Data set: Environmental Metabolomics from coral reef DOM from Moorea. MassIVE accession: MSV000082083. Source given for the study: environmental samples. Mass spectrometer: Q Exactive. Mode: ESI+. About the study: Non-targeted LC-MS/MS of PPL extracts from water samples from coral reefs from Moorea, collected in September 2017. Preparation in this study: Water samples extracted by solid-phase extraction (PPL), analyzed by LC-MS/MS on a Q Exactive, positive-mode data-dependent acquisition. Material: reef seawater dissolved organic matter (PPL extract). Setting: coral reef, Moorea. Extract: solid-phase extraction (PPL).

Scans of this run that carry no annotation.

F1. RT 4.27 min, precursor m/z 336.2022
95.086 | 12
97.101 | 6
102.055 | 8
104.071 | 66
123.080 | 3
140.107 | 31
152.107 | 7
168.102 | 3
172.133 | 73
184.133 | 68
210.149 | 5
212.128 | 6
216.160 | 6
232.154 | 20
240.159 | 11
244.154 | 38
270.170 | 8
272.185 | 4
276.180 | 74
300.180 | 3
318.191 | 8
336.202 | 100

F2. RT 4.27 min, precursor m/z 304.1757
86.060 | 8
95.086 | 6
104.071 | 77
119.086 | 6
132.066 | 9
140.107 | 8
151.112 | 4
172.133 | 4
240.160 | 54
244.155 | 40
254.138 | 4
272.150 | 4
272.186 | 16
276.181 | 100
286.165 | 10
304.176 | 20

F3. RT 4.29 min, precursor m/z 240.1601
91.054 | 19
104.071 | 60
119.086 | 100
122.081 | 53
132.066 | 4
204.139 | 16
208.061 | 5
208.080 | 16
208.097 | 4
209.064 | 12
222.149 | 18
223.096 | 4
240.158 | 49

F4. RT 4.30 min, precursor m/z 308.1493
86.060 | 4
202.123 | 3
216.102 | 3
230.118 | 30
244.155 | 5
258.113 | 6
262.144 | 10
276.123 | 11
290.139 | 100
308.149 | 73

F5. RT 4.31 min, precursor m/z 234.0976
116.071 | 38
146.081 | 78
174.076 | 100
234.094 | 6

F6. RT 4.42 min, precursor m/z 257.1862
104.071 | 99
153.139 | 10
257.186 | 100

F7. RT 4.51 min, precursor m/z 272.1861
93.070 | 7
104.071 | 90
107.086 | 3
119.086 | 3
133.101 | 7
151.112 | 3
237.113 | 6
254.175 | 5
272.186 | 100

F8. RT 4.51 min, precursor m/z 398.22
234.149 | 3
262.144 | 45
294.170 | 100
398.218 | 91

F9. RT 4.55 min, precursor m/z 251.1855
99.081 | 5
117.091 | 100
135.102 | 3
175.133 | 14
251.186 | 15

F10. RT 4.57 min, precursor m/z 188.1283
83.086 | 64
86.097 | 9
93.070 | 7
95.085 | 5
110.096 | 9
111.081 | 66
128.107 | 37
129.091 | 4
138.092 | 17
139.076 | 98
143.107 | 8
156.102 | 100
157.086 | 23
170.071 | 5
170.118 | 4
174.113 | 50
188.128 | 5

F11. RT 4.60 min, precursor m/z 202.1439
105.070 | 4
107.086 | 31
109.065 | 9
121.101 | 14
131.086 | 3
139.112 | 5
149.096 | 29
167.107 | 100
185.117 | 11

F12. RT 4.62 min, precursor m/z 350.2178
86.060 | 3
101.060 | 3
104.071 | 73
168.139 | 53
176.107 | 3
180.139 | 9
186.149 | 21
187.133 | 5
198.149 | 52
200.165 | 28
212.165 | 10
239.142 | 3
246.171 | 5
258.170 | 27
272.186 | 4
290.198 | 20
304.158 | 6
304.212 | 74
318.135 | 9
332.114 | 3
332.208 | 11
350.219 | 100

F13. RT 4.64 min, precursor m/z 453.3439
83.086 | 2
100.112 | 27
111.044 | 2
127.087 | 2
128.071 | 3
139.087 | 3
140.071 | 1
182.154 | 8
209.165 | 29
210.149 | 25
226.192 | 11
227.176 | 2
228.160 | 3
308.269 | 1
326.280 | 5
335.245 | 1
336.228 | 10
417.323 | 2
435.333 | 35
453.344 | 100

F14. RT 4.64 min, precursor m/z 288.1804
80.050 | 2
86.060 | 2
94.065 | 3
109.101 | 4
136.112 | 3
148.112 | 2
152.107 | 3
162.128 | 2
178.123 | 2
182.117 | 2
190.123 | 3
208.133 | 3
210.149 | 2
214.144 | 2
220.134 | 3
222.149 | 35
238.144 | 3
240.159 | 3
252.160 | 5
256.155 | 5
270.170 | 18
288.181 | 100

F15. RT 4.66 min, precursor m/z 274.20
104.071 | 100
242.103 | 5
274.201 | 89

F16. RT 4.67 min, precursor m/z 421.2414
118.921 | 1
137.060 | 1
147.081 | 1
161.095 | 1
185.097 | 1
227.106 | 1
246.111 | 1
311.130 | 1
329.140 | 1
329.176 | 1
339.124 | 1
339.162 | 1
357.135 | 2
359.080 | 1
367.116 | 1
375.144 | 1
377.207 | 2
385.166 | 1
403.139 | 4
421.241 | 100

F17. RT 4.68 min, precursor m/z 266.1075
111.081 | 3
143.070 | 4
182.050 | 100
231.070 | 8
231.122 | 6
248.096 | 15
266.106 | 66

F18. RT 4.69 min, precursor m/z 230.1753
112.112 | 28
130.123 | 33
174.113 | 100
230.175 | 36

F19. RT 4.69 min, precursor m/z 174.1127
84.081 | 5
95.086 | 4
112.112 | 34
130.123 | 62
132.081 | 5
174.113 | 100

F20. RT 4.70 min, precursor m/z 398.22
104.071 | 4
234.150 | 4
262.144 | 49
294.170 | 100
299.126 | 4
317.140 | 9
335.149 | 6
345.135 | 9
363.145 | 12
380.173 | 4
381.156 | 9
398.219 | 98

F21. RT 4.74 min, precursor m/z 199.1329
79.054 | 15
81.070 | 28
85.065 | 100
93.070 | 23
95.086 | 17
97.065 | 45
99.081 | 9
107.086 | 31
109.065 | 31
109.101 | 9
111.081 | 19
113.060 | 11
115.075 | 14
121.101 | 14
123.117 | 14
135.117 | 17
139.112 | 15
149.096 | 9
151.112 | 93
153.128 | 21
181.122 | 13
199.133 | 62

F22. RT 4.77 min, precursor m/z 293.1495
84.045 | 23
105.070 | 81
122.097 | 65
126.055 | 4
130.050 | 65
172.061 | 9
187.123 | 14
188.107 | 100
205.134 | 26
233.129 | 27
234.113 | 18
247.144 | 12
251.139 | 12
275.139 | 7
293.150 | 9

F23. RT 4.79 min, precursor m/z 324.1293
111.008 | 4
129.018 | 100
185.081 | 66
187.024 | 3
203.092 | 10

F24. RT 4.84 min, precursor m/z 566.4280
86.097 | 2
96.081 | 10
113.108 | 5
114.092 | 32
208.181 | 2
209.165 | 27
226.192 | 8
227.176 | 4
228.160 | 12
321.267 | 3
322.249 | 20
339.277 | 6
340.263 | 1
341.244 | 4
435.334 | 17
452.361 | 2
453.343 | 5
548.417 | 41
566.428 | 100

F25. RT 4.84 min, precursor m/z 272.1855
93.070 | 14
104.071 | 100
110.097 | 4
133.101 | 10
168.138 | 4
272.186 | 100

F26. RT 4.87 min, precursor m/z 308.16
93.070 | 3
104.071 | 57
133.101 | 4
272.186 | 100
308.162 | 12

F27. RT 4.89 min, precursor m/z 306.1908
86.060 | 18
104.071 | 100
122.081 | 9
125.096 | 3
203.128 | 3
288.181 | 8
306.191 | 24

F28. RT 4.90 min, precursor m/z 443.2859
81.070 | 10
86.097 | 3
87.044 | 15
89.060 | 100
99.081 | 33
131.070 | 4
133.086 | 75
143.107 | 7
151.096 | 7
177.113 | 16
195.123 | 11
231.160 | 5

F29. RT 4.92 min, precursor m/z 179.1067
81.070 | 4
91.054 | 12
93.070 | 9
95.049 | 4
95.086 | 3
105.070 | 14
107.086 | 26
109.065 | 3
109.101 | 3
119.049 | 4
119.086 | 13
121.065 | 3
133.065 | 4
133.101 | 59
135.080 | 3
137.060 | 7
137.096 | 7
151.075 | 3
151.112 | 11
161.060 | 7
161.096 | 32
179.107 | 100

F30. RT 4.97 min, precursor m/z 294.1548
87.044 | 100
105.055 | 37
155.070 | 34
173.081 | 36
191.092 | 26
259.118 | 6
262.144 | 5

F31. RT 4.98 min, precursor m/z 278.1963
87.044 | 5
102.055 | 6
104.071 | 22
114.128 | 67
126.128 | 10
158.154 | 32
174.149 | 17
186.149 | 19
200.165 | 4
212.164 | 6
218.176 | 100
260.186 | 6
278.196 | 76

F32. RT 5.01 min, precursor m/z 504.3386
81.070 | 12
87.044 | 18
89.060 | 100
99.081 | 42
107.070 | 7
133.086 | 54
143.107 | 5
177.112 | 20
187.133 | 21
283.175 | 14
487.312 | 38

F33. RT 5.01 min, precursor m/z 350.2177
102.055 | 10
104.071 | 60
109.101 | 7
137.096 | 2
154.123 | 33
166.123 | 7
186.149 | 68
198.149 | 65
224.165 | 5
226.144 | 5
230.175 | 5
246.170 | 17
254.175 | 3
258.170 | 41
272.186 | 3
284.186 | 8
290.196 | 67
314.196 | 4
332.207 | 9
350.218 | 100

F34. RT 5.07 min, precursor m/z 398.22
104.071 | 3
182.050 | 5
229.123 | 3
234.149 | 10
262.144 | 79
266.107 | 9
271.133 | 4
275.128 | 3
289.144 | 4
294.170 | 100
299.127 | 5
303.124 | 3
317.139 | 8
335.150 | 5
345.134 | 9
345.171 | 6
363.145 | 16
363.183 | 3
381.156 | 12
398.219 | 95

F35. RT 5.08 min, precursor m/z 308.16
93.070 | 5
104.071 | 67
133.102 | 5
272.186 | 100
276.160 | 5
308.161 | 19

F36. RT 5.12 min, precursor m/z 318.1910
86.060 | 7
104.071 | 58
109.101 | 4
154.123 | 7
186.149 | 4
240.159 | 3
258.170 | 30
268.154 | 5
286.164 | 4
290.196 | 100
300.181 | 10
318.192 | 15

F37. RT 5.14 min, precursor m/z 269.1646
105.070 | 31
122.096 | 6
148.076 | 11
252.138 | 100
269.167 | 11

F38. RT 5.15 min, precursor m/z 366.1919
246.149 | 1
274.145 | 2
292.154 | 3
302.140 | 2
306.170 | 19
334.133 | 1
334.165 | 28
348.185 | 1
349.128 | 1
349.167 | 1
366.192 | 100

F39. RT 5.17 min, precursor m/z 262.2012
104.071 | 77
148.097 | 100
262.201 | 28

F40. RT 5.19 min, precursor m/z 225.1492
85.029 | 100
95.086 | 16
99.044 | 39
100.112 | 11
107.086 | 25
109.065 | 14
119.086 | 12
121.101 | 15
123.044 | 11
123.080 | 22
123.117 | 64
149.096 | 13
151.075 | 18
161.096 | 16
163.073 | 19
165.091 | 15
167.107 | 18
179.107 | 21
183.139 | 13
207.102 | 27
207.138 | 99
225.148 | 32

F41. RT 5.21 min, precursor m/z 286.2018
104.071 | 58
105.070 | 3
107.086 | 10
132.066 | 70
133.101 | 42
148.097 | 4
254.175 | 100
286.201 | 38

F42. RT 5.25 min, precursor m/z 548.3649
81.070 | 16
83.086 | 4
87.044 | 19
89.060 | 100
99.081 | 31
107.071 | 4
131.070 | 4
133.086 | 76
143.107 | 23
151.097 | 4
177.112 | 16
187.133 | 14
195.123 | 5
231.159 | 7
239.150 | 3
337.222 | 3
447.348 | 3
531.338 | 13

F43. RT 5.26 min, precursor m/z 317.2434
104.071 | 99
122.081 | 10
196.170 | 10
317.244 | 100

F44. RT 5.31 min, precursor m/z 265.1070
149.024 | 100
161.060 | 6
189.055 | 4
207.065 | 27
265.107 | 23

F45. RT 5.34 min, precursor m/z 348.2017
90.055 | 30
98.060 | 6
102.055 | 100
116.071 | 4
128.071 | 17
158.081 | 10
176.092 | 58
348.202 | 18

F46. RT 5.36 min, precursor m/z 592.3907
81.070 | 7
87.044 | 15
89.060 | 100
99.081 | 28
113.096 | 3
131.070 | 5
133.086 | 78
143.107 | 9
177.112 | 21
187.133 | 4
195.123 | 4
221.139 | 3
231.159 | 3
239.149 | 7
283.175 | 4
575.364 | 20

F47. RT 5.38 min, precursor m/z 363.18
113.060 | 100
135.048 | 76
161.063 | 7
345.134 | 3

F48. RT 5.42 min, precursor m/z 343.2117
107.086 | 67
121.101 | 41
135.081 | 45
139.076 | 60
149.096 | 90
159.117 | 48
179.107 | 100
187.112 | 45
205.122 | 70
217.159 | 100
233.118 | 61
235.169 | 62
243.047 | 49
243.175 | 43
245.154 | 76
251.127 | 45
261.184 | 41
263.164 | 91
271.169 | 55
289.180 | 90
307.190 | 64
325.201 | 51

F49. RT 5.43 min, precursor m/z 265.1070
149.024 | 100
161.059 | 4
189.054 | 4
207.066 | 41
247.133 | 6
265.107 | 18

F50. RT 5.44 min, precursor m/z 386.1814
174.092 | 3
176.070 | 3
190.086 | 13
214.086 | 5
218.082 | 7
222.113 | 20
232.097 | 3
244.097 | 4
250.108 | 38
258.113 | 3
276.123 | 3
280.118 | 26
282.134 | 3
304.117 | 3
306.133 | 4
322.129 | 4
336.144 | 6
351.144 | 3
354.155 | 11
368.171 | 100
386.181 | 6

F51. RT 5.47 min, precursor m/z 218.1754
104.071 | 100
218.176 | 29

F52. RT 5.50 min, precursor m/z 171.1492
83.086 | 13
89.071 | 78
171.149 | 100

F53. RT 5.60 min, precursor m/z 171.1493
83.086 | 12
89.071 | 74
171.149 | 100

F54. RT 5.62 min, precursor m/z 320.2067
86.060 | 18
104.071 | 100
111.044 | 4
122.081 | 7
207.102 | 7
225.112 | 7
253.107 | 4
271.081 | 5
271.118 | 8
285.133 | 4
302.141 | 4
302.196 | 6

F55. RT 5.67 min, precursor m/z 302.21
81.070 | 4
104.071 | 12
165.091 | 8
175.148 | 4
191.090 | 4
203.143 | 8
207.102 | 4
211.096 | 7
221.154 | 12
227.113 | 5
231.139 | 6
241.128 | 11
242.137 | 8
249.149 | 13
255.109 | 4
267.124 | 5
267.159 | 27
269.128 | 7
270.132 | 100
285.134 | 4
285.169 | 5
302.211 | 77

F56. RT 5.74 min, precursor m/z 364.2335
81.070 | 2
89.060 | 3
101.060 | 2
102.055 | 8
104.071 | 49
168.139 | 35
180.139 | 5
200.165 | 57
212.165 | 55
238.181 | 5
240.161 | 4
244.191 | 5
260.186 | 17
268.191 | 3
272.186 | 42
286.202 | 3
298.201 | 8
304.212 | 61
328.213 | 4
346.224 | 10
347.150 | 3
364.234 | 100

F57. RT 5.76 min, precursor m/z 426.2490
258.149 | 5
290.175 | 55
322.202 | 98
426.248 | 100

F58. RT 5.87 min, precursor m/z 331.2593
104.071 | 100
122.081 | 14
210.185 | 12
331.259 | 100

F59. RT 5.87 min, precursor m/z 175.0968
83.049 | 19
88.022 | 4
97.065 | 14
111.044 | 96
115.076 | 100
129.055 | 46
130.032 | 4
143.070 | 32
161.081 | 22

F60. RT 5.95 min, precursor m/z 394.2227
102.055 | 2
280.139 | 1
302.175 | 3
320.186 | 4
330.171 | 4
334.201 | 32
359.150 | 1
362.197 | 35
377.158 | 1
394.223 | 100
